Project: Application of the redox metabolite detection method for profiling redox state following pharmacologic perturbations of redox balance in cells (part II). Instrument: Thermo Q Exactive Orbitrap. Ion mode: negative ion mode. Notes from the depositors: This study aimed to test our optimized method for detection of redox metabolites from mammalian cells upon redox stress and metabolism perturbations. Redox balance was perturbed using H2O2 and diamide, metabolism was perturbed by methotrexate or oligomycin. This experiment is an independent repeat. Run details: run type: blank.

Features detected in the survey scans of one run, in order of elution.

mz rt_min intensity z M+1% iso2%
330.895 0.23 1.5e4 - - -
506.832 0.23 1.5e4 - - -
238.122 0.23 1.5e4 - - -
228.161 0.25 2.4e4 - - -
260.849 0.25 2.0e4 - - -
125.061 0.25 1.9e4 - - -
397.199 0.25 1.8e4 - - -
471.142 0.25 1.5e4 - - -
307.167 0.25 1.3e4 - - -
266.151 0.25 1.3e4 - - -
490.302 0.25 1.3e4 - - -
201.113 0.28 2.9e4 - - -
312.902 0.28 2.5e4 - - -
265.164 0.28 2.4e4 - - -
227.093 0.28 1.9e4 - - -
257.240 0.28 1.7e4 - - -
394.850 0.28 1.5e4 - - -
123.056 0.28 1.5e4 - - -
263.881 0.28 1.5e4 - - -
241.181 0.28 1.3e4 - - -
225.150 0.30 2.4e4 - - -
194.940 0.30 2.3e4 - - -
317.891 0.30 2.2e4 - - -
178.992 0.30 2.1e4 - - -
224.931 0.30 2.1e4 - - -
225.161 0.30 2.0e4 - - -
321.107 0.30 2.0e4 - - -
173.046 0.30 2.0e4 - - -
341.206 0.30 1.5e4 - - -
298.047 0.30 1.5e4 - - -
506.832 0.33 2.1e4 - - -
224.166 0.33 1.9e4 - - -
286.013 0.33 1.7e4 - - -
691.555 0.33 1.7e4 - - -
255.124 0.33 1.5e4 - - -
293.195 0.33 1.5e4 - - -
289.029 0.33 1.5e4 - - -
194.877 0.33 1.5e4 - - -
433.950 0.35 1.4e4 - - -
133.066 0.35 2.2e4 - - -
700.486 0.35 2.2e4 - - -
328.156 0.35 1.9e4 - - -
315.055 0.35 1.8e4 - - -
251.148 0.35 1.8e4 - - -
112.040 0.35 1.7e4 - - -
172.971 0.35 1.5e4 - - -
319.900 0.35 1.5e4 - - -
323.169 0.35 1.5e4 - - -
457.126 0.35 1.5e4 - - -
299.149 0.35 1.4e4 - - -
330.009 0.35 1.4e4 - - -
433.919 0.35 1.4e4 - - -
295.166 0.35 1.4e4 - - -
429.323 0.35 1.3e4 - - -
182.989 0.38 3.0e4 - - -
72.993 0.38 2.5e4 - - -
126.031 0.38 2.2e4 - - -
313.175 0.38 2.1e4 - - -
105.056 0.38 2.0e4 - - -
112.988 0.38 2.0e4 - - -
167.108 0.38 2.0e4 - - -
295.138 0.38 1.9e4 - - -
466.989 0.38 1.8e4 - - -
163.077 0.38 1.8e4 - - -
96.009 0.38 1.8e4 - - -
241.181 0.38 1.7e4 - - -
97.041 0.38 1.7e4 - - -
295.207 0.38 1.6e4 - - -
197.082 0.38 1.6e4 - - -
180.989 0.38 1.5e4 - - -
522.322 0.38 1.3e4 - - -
118.933 0.40 2.5e4 - - -
226.109 0.40 2.2e4 - - -
149.061 0.40 1.8e4 - - -
221.082 0.40 1.8e4 - - -
114.936 0.40 1.7e4 - - -
262.153 0.40 1.4e4 - - -
132.929 0.43 2.6e4 - - -
262.907 0.43 2.5e4 - - -
325.157 0.43 2.1e4 - - -
242.104 0.43 2.0e4 - - -
365.177 0.43 1.8e4 - - -
589.912 0.43 1.7e4 - - -
229.145 0.43 1.6e4 - - -
396.990 0.43 1.4e4 - - -
281.211 0.43 1.3e4 - - -
249.171 0.45 2.7e4 - - -
115.007 0.45 2.7e4 - - -
270.252 0.45 2.5e4 - - -
125.900 0.45 2.5e4 - - -
431.031 0.45 2.4e4 - - -
114.020 0.45 2.0e4 - - -
251.165 0.45 1.8e4 - - -
167.054 0.45 1.6e4 - - -
291.025 0.45 1.5e4 - - -
97.030 0.45 1.4e4 - - -
321.002 0.45 1.3e4 - - -
111.045 0.48 2.7e4 - - -
151.077 0.48 2.6e4 - - -
239.129 0.48 2.5e4 - - -
